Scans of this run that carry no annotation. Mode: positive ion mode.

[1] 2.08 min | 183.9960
79.0215 40
88.9718 16
90.9470 29
97.9697 50
108.9593 13
113.9657 23
114.9886 13
115.9857 29
116.9100 37
116.9748 15
118.9437 14
123.9926 100
126.9649 12
134.9175 49
136.9132 13
136.9586 18
137.9270 11
144.9861 24
148.9596 11
150.9566 11
152.9318 19
153.9590 12
167.9528 23
168.9627 57
169.9570 11
170.9413 11
179.0007 14
181.9291 12

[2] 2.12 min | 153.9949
79.0221 100
85.0266 8
90.9372 12
100.1348 5
100.9475 14
135.9311 18

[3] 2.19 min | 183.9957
77.0016 18
79.0215 32
88.9541 17
97.9690 19
114.9891 64
115.9808 28
116.0080 20
116.9088 34
117.9348 13
117.9756 13
118.9214 23
123.9941 73
124.0563 20
124.9850 23
125.9612 14
126.9780 14
129.9991 17
130.9364 18
134.9194 100
136.9585 19
140.0723 17
144.9896 30
149.0386 14
150.9468 13
152.9298 13
156.8858 15
168.9594 42
169.0627 15

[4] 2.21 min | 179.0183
76.9994 10
78.9974 10
86.0022 12
88.0014 30
91.0553 55
91.9479 11
95.0079 10
101.0048 100
103.0002 7
103.0516 10
104.0152 8
105.0422 7
108.9926 15
117.0046 11
117.9995 11
118.9932 10
119.0242 10
120.0809 7
121.9118 7
127.0087 7
133.9093 7
134.9576 17
137.9446 8
140.0144 9
141.9340 8
148.0064 7
152.9672 8
156.9586 11

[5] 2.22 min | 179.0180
77.0418 13
79.0221 38
84.9612 16
86.0036 23
87.0019 13
88.0067 14
90.9493 10
91.0546 26
92.0562 8
97.0081 60
98.0285 8
100.0234 17
100.0759 15
100.9080 9
100.9454 8
101.0043 100
102.0890 8
105.0396 9
109.9934 10
116.0061 21
118.0007 8
118.9928 11
119.0496 32
126.0127 12
128.0041 16
134.9552 19
140.0117 10
146.0589 10

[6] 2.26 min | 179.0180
79.0217 16
79.0517 7
81.0423 7
86.0049 15
88.0020 12
91.0533 100
94.9999 10
97.0048 10
97.1258 8
98.0275 6
101.0026 49
101.9394 5
105.0354 33
106.0104 14
106.9925 6
109.9975 7
111.9834 6
119.0229 5
119.0499 25
120.0809 12
125.0076 5
127.0089 7
131.9503 6
134.9555 7
141.0097 8
151.0571 5
152.9688 6
160.9481 6

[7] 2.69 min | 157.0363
79.0210 100
80.0244 6
83.0479 5
99.0559 15
124.0522 4
141.0503 5

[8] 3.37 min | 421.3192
125.0712 10
126.0541 4
208.1465 8
209.1280 17
218.1294 4
275.1760 6
292.2002 20
293.1862 7
302.1866 14
376.2608 100
377.2627 17
394.2711 5
421.3195 6

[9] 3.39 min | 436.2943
85.0294 7
125.0710 7
208.1446 7
209.1299 12
218.1297 7
275.1759 7
292.2032 18
293.1870 7
302.1856 13
376.2604 100
377.2639 20
394.2719 5

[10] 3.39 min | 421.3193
125.0709 6
126.0556 4
208.1437 7
209.1293 16
218.1321 6
275.1764 11
292.2021 16
293.1914 7
302.1891 15
376.2612 100
377.2653 22
394.2729 6

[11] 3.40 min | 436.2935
85.0290 10
125.0713 9
126.0539 4
208.1445 10
209.1299 15
218.1298 6
275.1776 10
292.2015 19
293.1878 8
302.1862 14
376.2602 100
377.2645 20
394.2700 5

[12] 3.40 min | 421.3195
125.0712 11
126.0553 5
208.1447 6
209.1298 12
218.1310 5
275.1773 6
292.2030 18
293.1860 7
302.1876 17
376.2604 100
377.2635 24
394.2698 6
421.3186 8

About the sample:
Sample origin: Mus musculus
MS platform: maXis
Sample: material: footpad tissue
Study: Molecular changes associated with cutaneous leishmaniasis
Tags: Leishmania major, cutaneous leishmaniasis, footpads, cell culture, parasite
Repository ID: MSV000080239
